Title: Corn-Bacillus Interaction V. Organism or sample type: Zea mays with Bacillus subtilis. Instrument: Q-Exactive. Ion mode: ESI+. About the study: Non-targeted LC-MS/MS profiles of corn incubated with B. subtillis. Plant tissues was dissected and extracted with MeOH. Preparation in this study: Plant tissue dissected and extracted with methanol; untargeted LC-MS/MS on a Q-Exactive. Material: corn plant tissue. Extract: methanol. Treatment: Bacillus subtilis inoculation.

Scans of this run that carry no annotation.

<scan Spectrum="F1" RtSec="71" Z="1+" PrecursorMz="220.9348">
<peaks>
  <p Mz="178.1226" y="100"/>
  <p Mz="119.0492" y="87"/>
  <p Mz="90.9767" y="57"/>
  <p Mz="163.0389" y="57"/>
  <p Mz="91.0543" y="28"/>
  <p Mz="135.0439" y="25"/>
  <p Mz="163.0775" y="10"/>
  <p Mz="199.9996" y="4"/>
  <p Mz="176.9832" y="3"/>
  <p Mz="118.0424" y="3"/>
  <p Mz="174.9868" y="3"/>
  <p Mz="214.9519" y="2"/>
</peaks>
</scan>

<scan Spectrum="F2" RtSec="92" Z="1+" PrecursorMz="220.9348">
<peaks>
  <p Mz="178.1227" y="100"/>
  <p Mz="119.0492" y="99"/>
  <p Mz="90.9767" y="67"/>
  <p Mz="163.0390" y="64"/>
  <p Mz="91.0542" y="29"/>
  <p Mz="163.0751" y="29"/>
  <p Mz="135.0441" y="24"/>
  <p Mz="176.9828" y="12"/>
  <p Mz="199.9989" y="9"/>
  <p Mz="174.9861" y="7"/>
  <p Mz="107.0500" y="5"/>
  <p Mz="145.0656" y="4"/>
  <p Mz="118.0424" y="4"/>
  <p Mz="161.0612" y="3"/>
  <p Mz="84.9602" y="3"/>
  <p Mz="119.0863" y="3"/>
  <p Mz="133.0657" y="2"/>
  <p Mz="109.1024" y="2"/>
  <p Mz="117.0704" y="2"/>
</peaks>
</scan>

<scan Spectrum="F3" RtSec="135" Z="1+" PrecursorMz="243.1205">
<peaks>
  <p Mz="243.1199" y="100"/>
  <p Mz="197.0121" y="43"/>
  <p Mz="215.0262" y="19"/>
  <p Mz="220.9084" y="6"/>
  <p Mz="202.8948" y="4"/>
  <p Mz="105.0343" y="4"/>
  <p Mz="187.8015" y="4"/>
  <p Mz="215.0077" y="4"/>
  <p Mz="139.9079" y="3"/>
  <p Mz="198.8175" y="3"/>
  <p Mz="171.2015" y="3"/>
  <p Mz="137.9806" y="3"/>
</peaks>
</scan>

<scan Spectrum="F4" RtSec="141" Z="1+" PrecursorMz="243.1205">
<peaks>
  <p Mz="243.1202" y="100"/>
  <p Mz="197.0124" y="42"/>
  <p Mz="215.0233" y="20"/>
  <p Mz="179.0037" y="9"/>
  <p Mz="84.9606" y="4"/>
  <p Mz="220.9954" y="4"/>
  <p Mz="105.0344" y="4"/>
  <p Mz="220.9108" y="3"/>
  <p Mz="197.1178" y="3"/>
  <p Mz="198.0179" y="3"/>
  <p Mz="162.0085" y="3"/>
  <p Mz="215.1568" y="2"/>
</peaks>
</scan>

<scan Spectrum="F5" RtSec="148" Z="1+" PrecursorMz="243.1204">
<peaks>
  <p Mz="243.1201" y="100"/>
  <p Mz="197.0121" y="72"/>
  <p Mz="215.0229" y="34"/>
  <p Mz="179.0018" y="9"/>
  <p Mz="105.0345" y="7"/>
  <p Mz="162.0094" y="7"/>
  <p Mz="220.9948" y="6"/>
  <p Mz="220.9079" y="5"/>
  <p Mz="198.0198" y="4"/>
  <p Mz="84.9611" y="3"/>
  <p Mz="148.1857" y="3"/>
</peaks>
</scan>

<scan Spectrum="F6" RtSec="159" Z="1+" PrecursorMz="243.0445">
<peaks>
  <p Mz="197.0122" y="100"/>
  <p Mz="215.0225" y="37"/>
  <p Mz="179.0038" y="13"/>
  <p Mz="105.0347" y="12"/>
  <p Mz="220.9944" y="6"/>
  <p Mz="198.0174" y="5"/>
  <p Mz="84.9602" y="5"/>
  <p Mz="162.0096" y="5"/>
  <p Mz="220.9089" y="4"/>
</peaks>
</scan>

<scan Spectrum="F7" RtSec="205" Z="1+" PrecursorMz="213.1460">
<peaks>
  <p Mz="213.1492" y="100"/>
  <p Mz="88.0758" y="19"/>
  <p Mz="84.9599" y="15"/>
  <p Mz="149.9426" y="11"/>
  <p Mz="176.9402" y="7"/>
  <p Mz="131.9308" y="3"/>
  <p Mz="172.9792" y="3"/>
  <p Mz="150.0164" y="3"/>
  <p Mz="137.0978" y="3"/>
  <p Mz="102.9712" y="2"/>
  <p Mz="82.9458" y="2"/>
  <p Mz="204.9348" y="2"/>
  <p Mz="158.9286" y="2"/>
  <p Mz="88.9535" y="2"/>
  <p Mz="132.9039" y="2"/>
  <p Mz="87.0133" y="2"/>
  <p Mz="84.8985" y="2"/>
</peaks>
</scan>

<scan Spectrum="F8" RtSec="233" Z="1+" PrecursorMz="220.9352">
<peaks>
  <p Mz="90.9767" y="100"/>
  <p Mz="119.0492" y="46"/>
  <p Mz="178.1226" y="45"/>
  <p Mz="163.0390" y="35"/>
  <p Mz="91.0551" y="13"/>
  <p Mz="163.0774" y="11"/>
  <p Mz="135.0458" y="10"/>
  <p Mz="199.9984" y="6"/>
  <p Mz="118.0423" y="5"/>
  <p Mz="181.1239" y="3"/>
  <p Mz="161.0616" y="3"/>
  <p Mz="176.9822" y="3"/>
  <p Mz="84.9601" y="3"/>
  <p Mz="157.9750" y="3"/>
  <p Mz="180.0671" y="2"/>
  <p Mz="174.9870" y="2"/>
  <p Mz="153.9813" y="2"/>
  <p Mz="91.9808" y="2"/>
  <p Mz="169.1674" y="2"/>
  <p Mz="108.9763" y="2"/>
  <p Mz="139.9644" y="2"/>
  <p Mz="119.0857" y="2"/>
</peaks>
</scan>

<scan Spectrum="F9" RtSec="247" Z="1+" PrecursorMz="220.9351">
<peaks>
  <p Mz="90.9767" y="100"/>
  <p Mz="178.1226" y="39"/>
  <p Mz="119.0492" y="37"/>
  <p Mz="163.0391" y="29"/>
  <p Mz="91.0551" y="9"/>
  <p Mz="163.0772" y="7"/>
  <p Mz="180.0669" y="6"/>
  <p Mz="135.0453" y="4"/>
  <p Mz="145.0658" y="3"/>
  <p Mz="199.9997" y="3"/>
</peaks>
</scan>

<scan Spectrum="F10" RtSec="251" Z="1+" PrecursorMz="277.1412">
<peaks>
  <p Mz="80.9481" y="100"/>
  <p Mz="277.1449" y="74"/>
  <p Mz="219.0573" y="34"/>
  <p Mz="149.0254" y="22"/>
  <p Mz="213.9249" y="11"/>
  <p Mz="84.9604" y="9"/>
  <p Mz="235.1707" y="8"/>
  <p Mz="90.9770" y="8"/>
  <p Mz="107.9674" y="6"/>
  <p Mz="257.2877" y="6"/>
  <p Mz="230.9592" y="5"/>
  <p Mz="152.0032" y="4"/>
</peaks>
</scan>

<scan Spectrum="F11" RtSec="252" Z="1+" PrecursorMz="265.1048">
<peaks>
  <p Mz="87.0453" y="100"/>
  <p Mz="128.9548" y="38"/>
  <p Mz="220.9081" y="35"/>
  <p Mz="90.9775" y="23"/>
  <p Mz="109.1029" y="19"/>
</peaks>
</scan>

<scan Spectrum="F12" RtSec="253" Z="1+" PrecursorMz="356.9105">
<peaks>
  <p Mz="90.9767" y="100"/>
  <p Mz="220.9345" y="82"/>
  <p Mz="288.9260" y="25"/>
  <p Mz="124.0881" y="6"/>
  <p Mz="165.0696" y="5"/>
  <p Mz="80.9484" y="5"/>
  <p Mz="246.1956" y="5"/>
  <p Mz="181.0424" y="4"/>
  <p Mz="313.7103" y="4"/>
</peaks>
</scan>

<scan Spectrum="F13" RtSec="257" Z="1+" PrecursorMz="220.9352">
<peaks>
  <p Mz="90.9768" y="100"/>
  <p Mz="178.1228" y="40"/>
  <p Mz="119.0494" y="38"/>
  <p Mz="163.0391" y="26"/>
  <p Mz="163.0756" y="14"/>
  <p Mz="91.0552" y="13"/>
  <p Mz="135.0457" y="10"/>
  <p Mz="157.9753" y="4"/>
  <p Mz="180.0671" y="4"/>
  <p Mz="176.9826" y="3"/>
  <p Mz="84.9604" y="2"/>
  <p Mz="139.9644" y="2"/>
  <p Mz="134.0141" y="2"/>
  <p Mz="91.0502" y="2"/>
</peaks>
</scan>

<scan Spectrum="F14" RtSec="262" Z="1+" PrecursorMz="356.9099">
<peaks>
  <p Mz="90.9767" y="100"/>
  <p Mz="220.9349" y="69"/>
  <p Mz="288.9211" y="31"/>
  <p Mz="124.0877" y="8"/>
  <p Mz="200.9669" y="4"/>
  <p Mz="108.8642" y="4"/>
</peaks>
</scan>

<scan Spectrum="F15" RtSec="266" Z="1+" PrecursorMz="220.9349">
<peaks>
  <p Mz="90.9767" y="100"/>
  <p Mz="119.0492" y="38"/>
  <p Mz="178.1226" y="36"/>
  <p Mz="163.0393" y="24"/>
  <p Mz="163.0753" y="14"/>
  <p Mz="135.0444" y="13"/>
  <p Mz="91.0551" y="11"/>
  <p Mz="149.0248" y="3"/>
  <p Mz="84.9606" y="3"/>
  <p Mz="157.9751" y="3"/>
  <p Mz="111.9691" y="3"/>
</peaks>
</scan>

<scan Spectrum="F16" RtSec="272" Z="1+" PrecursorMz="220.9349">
<peaks>
  <p Mz="90.9767" y="100"/>
  <p Mz="119.0493" y="39"/>
  <p Mz="178.1228" y="36"/>
  <p Mz="163.0391" y="23"/>
  <p Mz="163.0774" y="12"/>
  <p Mz="91.0551" y="10"/>
  <p Mz="135.0455" y="8"/>
  <p Mz="111.9689" y="4"/>
  <p Mz="180.0665" y="3"/>
  <p Mz="134.0137" y="3"/>
  <p Mz="161.0612" y="3"/>
  <p Mz="194.1198" y="3"/>
  <p Mz="157.9762" y="2"/>
  <p Mz="87.0447" y="2"/>
</peaks>
</scan>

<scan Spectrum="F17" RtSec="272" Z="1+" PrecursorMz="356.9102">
<peaks>
  <p Mz="90.9767" y="100"/>
  <p Mz="220.9348" y="97"/>
  <p Mz="288.9213" y="32"/>
  <p Mz="124.0877" y="5"/>
  <p Mz="86.0278" y="4"/>
  <p Mz="247.0082" y="4"/>
</peaks>
</scan>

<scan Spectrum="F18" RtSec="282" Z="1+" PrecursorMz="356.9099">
<peaks>
  <p Mz="90.9768" y="100"/>
  <p Mz="220.9350" y="84"/>
  <p Mz="288.9215" y="40"/>
  <p Mz="80.9486" y="8"/>
  <p Mz="289.9296" y="5"/>
  <p Mz="309.9024" y="4"/>
  <p Mz="179.8764" y="4"/>
</peaks>
</scan>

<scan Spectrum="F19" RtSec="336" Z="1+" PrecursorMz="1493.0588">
<peaks>
  <p Mz="184.0734" y="100"/>
  <p Mz="146.9818" y="38"/>
  <p Mz="86.0965" y="26"/>
  <p Mz="806.5659" y="9"/>
  <p Mz="780.5525" y="8"/>
  <p Mz="124.9997" y="5"/>
  <p Mz="597.4869" y="5"/>
  <p Mz="623.4995" y="5"/>
  <p Mz="781.5560" y="5"/>
  <p Mz="782.5661" y="5"/>
  <p Mz="185.0770" y="4"/>
  <p Mz="805.5559" y="4"/>
  <p Mz="721.4781" y="4"/>
  <p Mz="81.0701" y="4"/>
  <p Mz="807.5715" y="4"/>
  <p Mz="747.4939" y="4"/>
  <p Mz="95.0856" y="4"/>
  <p Mz="804.5510" y="3"/>
  <p Mz="621.4845" y="3"/>
  <p Mz="598.4900" y="2"/>
  <p Mz="622.4859" y="2"/>
  <p Mz="783.5690" y="2"/>
  <p Mz="722.4827" y="2"/>
  <p Mz="745.4807" y="2"/>
</peaks>
</scan>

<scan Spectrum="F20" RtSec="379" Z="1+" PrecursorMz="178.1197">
<peaks>
  <p Mz="119.0492" y="100"/>
  <p Mz="91.0542" y="31"/>
  <p Mz="137.0821" y="18"/>
  <p Mz="120.0540" y="12"/>
  <p Mz="150.0552" y="8"/>
  <p Mz="138.1041" y="8"/>
  <p Mz="88.0216" y="6"/>
  <p Mz="136.0884" y="5"/>
  <p Mz="97.0770" y="5"/>
  <p Mz="95.0611" y="5"/>
  <p Mz="137.1088" y="4"/>
  <p Mz="138.0925" y="3"/>
  <p Mz="161.1085" y="3"/>
</peaks>
</scan>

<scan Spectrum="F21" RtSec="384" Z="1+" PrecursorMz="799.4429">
<peaks>
  <p Mz="731.4612" y="100"/>
  <p Mz="732.4629" y="60"/>
  <p Mz="156.9659" y="23"/>
  <p Mz="475.2208" y="17"/>
  <p Mz="733.4857" y="13"/>
  <p Mz="184.0766" y="11"/>
  <p Mz="325.2176" y="9"/>
  <p Mz="451.2250" y="5"/>
  <p Mz="124.0817" y="4"/>
  <p Mz="453.2449" y="4"/>
  <p Mz="301.2144" y="4"/>
  <p Mz="117.0923" y="4"/>
  <p Mz="146.0951" y="4"/>
  <p Mz="476.2323" y="4"/>
  <p Mz="454.2453" y="3"/>
  <p Mz="175.1352" y="3"/>
  <p Mz="80.0553" y="3"/>
  <p Mz="124.9382" y="3"/>
  <p Mz="133.0873" y="3"/>
  <p Mz="102.0687" y="3"/>
  <p Mz="196.9978" y="3"/>
  <p Mz="87.0448" y="3"/>
  <p Mz="651.0971" y="2"/>
  <p Mz="78.9005" y="2"/>
  <p Mz="277.1968" y="2"/>
  <p Mz="120.8505" y="2"/>
  <p Mz="95.0862" y="2"/>
  <p Mz="81.0709" y="2"/>
</peaks>
</scan>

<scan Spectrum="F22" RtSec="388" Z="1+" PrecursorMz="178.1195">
<peaks>
  <p Mz="119.0493" y="100"/>
  <p Mz="91.0543" y="35"/>
  <p Mz="120.0525" y="11"/>
  <p Mz="137.0841" y="10"/>
  <p Mz="88.0216" y="9"/>
  <p Mz="136.0875" y="7"/>
  <p Mz="161.1095" y="6"/>
  <p Mz="138.1044" y="5"/>
  <p Mz="150.0568" y="5"/>
  <p Mz="137.1088" y="5"/>
  <p Mz="162.1046" y="5"/>
  <p Mz="96.0818" y="5"/>
  <p Mz="97.0773" y="4"/>
  <p Mz="95.0614" y="4"/>
  <p Mz="96.0565" y="3"/>
  <p Mz="121.0768" y="3"/>
  <p Mz="138.0936" y="2"/>
  <p Mz="165.0441" y="2"/>
</peaks>
</scan>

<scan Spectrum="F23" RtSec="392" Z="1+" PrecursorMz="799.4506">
<peaks>
  <p Mz="731.4605" y="100"/>
  <p Mz="732.4641" y="49"/>
  <p Mz="156.9662" y="23"/>
  <p Mz="733.4716" y="17"/>
  <p Mz="475.2210" y="15"/>
  <p Mz="301.2164" y="12"/>
  <p Mz="453.2460" y="11"/>
  <p Mz="325.2172" y="10"/>
  <p Mz="451.2274" y="9"/>
  <p Mz="184.0748" y="7"/>
  <p Mz="262.2548" y="6"/>
  <p Mz="89.0601" y="5"/>
  <p Mz="117.0919" y="4"/>
  <p Mz="124.9386" y="4"/>
  <p Mz="124.0823" y="3"/>
  <p Mz="133.0871" y="3"/>
  <p Mz="115.0764" y="3"/>
  <p Mz="196.9986" y="3"/>
  <p Mz="102.0684" y="3"/>
  <p Mz="476.2325" y="3"/>
  <p Mz="81.0707" y="3"/>
  <p Mz="87.0625" y="2"/>
  <p Mz="80.0553" y="2"/>
  <p Mz="107.0867" y="2"/>
  <p Mz="311.2018" y="2"/>
  <p Mz="541.5631" y="2"/>
</peaks>
</scan>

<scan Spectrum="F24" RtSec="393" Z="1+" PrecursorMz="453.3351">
<peaks>
  <p Mz="187.0367" y="100"/>
  <p Mz="453.3335" y="26"/>
  <p Mz="188.0402" y="11"/>
</peaks>
</scan>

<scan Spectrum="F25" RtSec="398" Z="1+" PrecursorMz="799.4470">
<peaks>
  <p Mz="731.4598" y="100"/>
  <p Mz="732.4646" y="52"/>
  <p Mz="156.9641" y="23"/>
  <p Mz="475.2215" y="16"/>
  <p Mz="733.4684" y="15"/>
  <p Mz="301.2114" y="13"/>
  <p Mz="453.2463" y="10"/>
  <p Mz="325.2162" y="8"/>
  <p Mz="451.2271" y="8"/>
  <p Mz="102.0685" y="8"/>
  <p Mz="117.0923" y="8"/>
  <p Mz="476.2284" y="6"/>
  <p Mz="196.9975" y="3"/>
  <p Mz="87.0447" y="3"/>
  <p Mz="124.9391" y="3"/>
  <p Mz="429.2424" y="3"/>
  <p Mz="454.2481" y="2"/>
  <p Mz="89.0602" y="2"/>
</peaks>
</scan>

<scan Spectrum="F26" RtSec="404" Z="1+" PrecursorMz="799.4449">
<peaks>
  <p Mz="731.4600" y="100"/>
  <p Mz="732.4637" y="47"/>
  <p Mz="156.9637" y="20"/>
  <p Mz="475.2186" y="14"/>
  <p Mz="733.4698" y="14"/>
  <p Mz="301.2162" y="11"/>
  <p Mz="453.2462" y="8"/>
  <p Mz="325.2159" y="7"/>
  <p Mz="451.2255" y="6"/>
  <p Mz="117.0923" y="5"/>
  <p Mz="196.9963" y="4"/>
  <p Mz="124.9389" y="2"/>
  <p Mz="124.0819" y="2"/>
  <p Mz="429.2455" y="2"/>
</peaks>
</scan>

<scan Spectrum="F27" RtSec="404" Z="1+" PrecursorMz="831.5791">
<peaks>
  <p Mz="831.5889" y="100"/>
  <p Mz="119.0861" y="10"/>
  <p Mz="87.0449" y="7"/>
  <p Mz="95.0864" y="7"/>
  <p Mz="135.1188" y="6"/>
  <p Mz="89.0603" y="6"/>
  <p Mz="117.0921" y="6"/>
  <p Mz="121.1026" y="5"/>
  <p Mz="187.1503" y="5"/>
  <p Mz="145.1027" y="5"/>
  <p Mz="131.0868" y="5"/>
  <p Mz="175.1356" y="5"/>
  <p Mz="81.0707" y="5"/>
  <p Mz="109.1023" y="5"/>
  <p Mz="102.0686" y="4"/>
  <p Mz="105.0711" y="4"/>
  <p Mz="124.0813" y="4"/>
  <p Mz="294.9599" y="4"/>
  <p Mz="133.1027" y="4"/>
  <p Mz="182.1253" y="4"/>
  <p Mz="788.3198" y="4"/>
  <p Mz="175.1499" y="4"/>
  <p Mz="726.0560" y="4"/>
  <p Mz="168.1096" y="4"/>
</peaks>
</scan>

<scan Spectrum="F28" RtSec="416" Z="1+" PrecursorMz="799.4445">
<peaks>
  <p Mz="731.4600" y="100"/>
  <p Mz="732.4639" y="52"/>
  <p Mz="156.9638" y="22"/>
  <p Mz="475.2203" y="18"/>
  <p Mz="301.2104" y="13"/>
  <p Mz="733.4739" y="13"/>
  <p Mz="453.2446" y="8"/>
  <p Mz="325.2176" y="8"/>
  <p Mz="451.2284" y="6"/>
  <p Mz="196.9981" y="5"/>
  <p Mz="731.3387" y="3"/>
  <p Mz="124.9387" y="3"/>
  <p Mz="476.2309" y="3"/>
  <p Mz="429.2413" y="3"/>
  <p Mz="184.0751" y="3"/>
  <p Mz="102.0685" y="2"/>
</peaks>
</scan>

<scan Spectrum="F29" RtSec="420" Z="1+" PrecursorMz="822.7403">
<peaks>
  <p Mz="262.2528" y="100"/>
  <p Mz="263.2563" y="21"/>
  <p Mz="524.4828" y="18"/>
  <p Mz="94.0651" y="10"/>
  <p Mz="755.4606" y="8"/>
  <p Mz="525.4863" y="8"/>
  <p Mz="95.0856" y="4"/>
  <p Mz="81.0701" y="4"/>
  <p Mz="119.0858" y="4"/>
  <p Mz="93.0701" y="4"/>
  <p Mz="756.4633" y="4"/>
  <p Mz="133.1013" y="4"/>
  <p Mz="91.0544" y="3"/>
  <p Mz="79.0545" y="3"/>
  <p Mz="109.1023" y="3"/>
  <p Mz="96.0816" y="2"/>
  <p Mz="542.5059" y="2"/>
  <p Mz="105.0709" y="2"/>
  <p Mz="804.7383" y="2"/>
  <p Mz="325.2169" y="2"/>
  <p Mz="280.2685" y="2"/>
  <p Mz="245.2300" y="2"/>
</peaks>
</scan>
